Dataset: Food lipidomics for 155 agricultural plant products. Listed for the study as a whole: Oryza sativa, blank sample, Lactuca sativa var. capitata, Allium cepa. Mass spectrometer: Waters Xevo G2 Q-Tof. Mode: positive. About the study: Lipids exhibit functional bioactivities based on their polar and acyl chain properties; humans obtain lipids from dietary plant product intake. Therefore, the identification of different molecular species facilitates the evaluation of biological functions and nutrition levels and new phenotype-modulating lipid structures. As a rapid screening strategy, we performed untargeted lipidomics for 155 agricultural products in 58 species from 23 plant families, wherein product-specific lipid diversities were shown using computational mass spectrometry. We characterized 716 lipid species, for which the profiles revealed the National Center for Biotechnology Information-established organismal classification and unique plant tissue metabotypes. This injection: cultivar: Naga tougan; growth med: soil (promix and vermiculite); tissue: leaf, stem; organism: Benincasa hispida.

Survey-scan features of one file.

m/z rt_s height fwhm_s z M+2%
142.1294 3 4.6e2 2 - -
199.1695 3 3.8e2 2 - -
142.1242 4 3.6e2 3 - -
170.1252 4 3.4e2 3 - -
188.9599 4 9.2e2 4 - -
172.9583 5 3.8e2 3 - -
147.9330 5 9.3e2 5 - -
171.1511 5 7.2e2 4 - -
125.1019 5 3.6e2 1 - -
144.9847 7 6.2e2 3 - -
169.1241 7 5.4e2 1 - -
196.9999 8 3.6e2 6 - -
137.1064 9 4.0e2 2 - -
170.1254 10 5.4e2 2 - -
129.1027 10 4.1e2 2 - -
188.9585 11 7.1e2 19 - -
207.1642 11 3.2e2 2 - -
190.9592 11 6.8e2 9 - -
213.1841 11 5.7e2 2 - -
169.1307 12 4.0e2 3 - -
128.1100 12 5.5e2 2 - -
114.0914 12 4.1e2 2 - -
197.0036 13 5.1e2 7 - -
128.1072 13 3.4e2 15 - -
184.0828 14 5.0e2 8 - -
195.0656 15 1.2e3 8 - -
118.0861 15 1.2e3 5 - -
434.1929 15 1.1e3 7 - -
579.1751 15 8.3e2 7 - -
233.0740 15 4.8e2 8 - -
457.1287 16 9.4e2 5 - -
150.0795 16 8.2e2 6 - -
425.0818 16 7.6e2 5 - -
145.0502 16 7.2e2 6 - -
127.0399 16 7.0e2 5 - -
317.1151 16 3.2e2 7 - -
217.0729 17 1.8e3 6 - -
147.0444 17 8.8e2 8 - -
366.0653 17 7.1e2 7 - -
235.0812 17 7.1e2 5 - -
